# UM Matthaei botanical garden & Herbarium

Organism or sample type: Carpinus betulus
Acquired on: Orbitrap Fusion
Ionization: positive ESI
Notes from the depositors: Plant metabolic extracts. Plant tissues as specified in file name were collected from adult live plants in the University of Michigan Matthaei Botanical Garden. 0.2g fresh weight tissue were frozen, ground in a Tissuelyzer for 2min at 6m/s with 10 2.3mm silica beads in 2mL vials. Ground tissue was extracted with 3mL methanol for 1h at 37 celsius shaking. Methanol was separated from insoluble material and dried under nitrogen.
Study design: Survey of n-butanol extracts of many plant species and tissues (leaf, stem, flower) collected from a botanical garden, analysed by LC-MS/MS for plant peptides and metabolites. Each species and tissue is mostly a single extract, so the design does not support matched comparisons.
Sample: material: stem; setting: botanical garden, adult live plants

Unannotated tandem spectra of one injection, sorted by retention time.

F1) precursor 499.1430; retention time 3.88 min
strong (>30%): 153.018 499.141
medium (5-30%): 171.029 297.061 315.070 317.085
weak (<5%): 69.034 81.034 82.921 85.029 97.029 109.028 127.039 180.956 185.043 262.923 297.135 325.037 334.008 334.043 334.083 337.019 367.100 464.873

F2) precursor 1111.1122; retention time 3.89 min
strong (>30%): 153.018 277.034
medium (5-30%): 109.029 221.008 303.014 477.030
weak (<5%): 81.034 127.039 193.014 275.020 279.052 286.152 333.942 333.976 406.896 449.037 459.019 746.332 1032.048

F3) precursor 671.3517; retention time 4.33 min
strong (>30%): 197.071 325.131 438.215 509.252 526.278 554.273
medium (5-30%): 86.097 187.087 199.087 216.114 254.093 301.157 334.036 342.156 350.151 382.139 393.188 395.182 399.164 413.195 421.186 464.228 481.256 487.229 550.620

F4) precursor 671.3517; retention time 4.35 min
strong (>30%): 197.071 325.129 438.213 509.250 526.278 554.272
medium (5-30%): 86.097 185.128 199.087 216.113 237.067 254.092 308.103 334.029 340.165 342.155 382.140 393.190 399.167 410.215 413.193 421.187 481.257 483.233 487.229 492.225 537.246 583.288

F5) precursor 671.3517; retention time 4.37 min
strong (>30%): 197.071 325.129 438.214 509.251 526.278 554.273
medium (5-30%): 86.097 216.113 237.066 271.119 308.103 340.167 342.157 344.163 367.177 382.139 413.195 421.188 455.239 464.227 466.206 481.254 483.235 487.231 492.228 508.267 537.246
weak (<5%): 254.092

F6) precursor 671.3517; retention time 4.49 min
strong (>30%): 197.071 325.129 342.156 438.214 509.251 526.278 554.272
medium (5-30%): 86.097 187.087 199.087 216.114 237.066 254.092 271.119 350.149 382.140 393.192 410.219 413.193 421.187 455.240 464.229 466.210 481.257 483.235 487.230 492.225 508.268

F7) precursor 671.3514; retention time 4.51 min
strong (>30%): 197.071 325.130 342.156 438.214 509.251 526.278 554.272
medium (5-30%): 86.097 187.087 199.087 216.114 254.092 308.103 350.151 382.139 393.193 413.193 421.186 441.187 455.239 466.209 470.202 481.258 483.234 487.230 492.225 508.265 537.243

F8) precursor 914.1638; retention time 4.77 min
strong (>30%): 317.030 449.072
medium (5-30%): 322.050 378.026
weak (<5%): 115.039 205.902 305.971 433.898 464.654 484.104 673.908 736.757 765.823

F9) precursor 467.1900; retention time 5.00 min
strong (>30%): 153.019 467.188
medium (5-30%): 167.070 334.091
weak (<5%): 66.933 82.923 82.928 82.936 107.087 156.170 211.096 334.055 334.127

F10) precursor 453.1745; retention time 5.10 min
strong (>30%): 291.121 453.169
medium (5-30%): 203.053 247.130 291.154 409.183
weak (<5%): 81.070 185.041 229.119 261.324 273.109 401.964

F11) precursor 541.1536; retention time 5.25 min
strong (>30%): 541.153
medium (5-30%): 357.116
weak (<5%): 51.996 137.015 151.832 213.074 233.980 322.785 476.190 481.129

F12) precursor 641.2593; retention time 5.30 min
strong (>30%): 641.256
medium (5-30%): 205.047 334.044
weak (<5%): 82.918 170.956 231.198 271.225 315.259 334.081 494.944
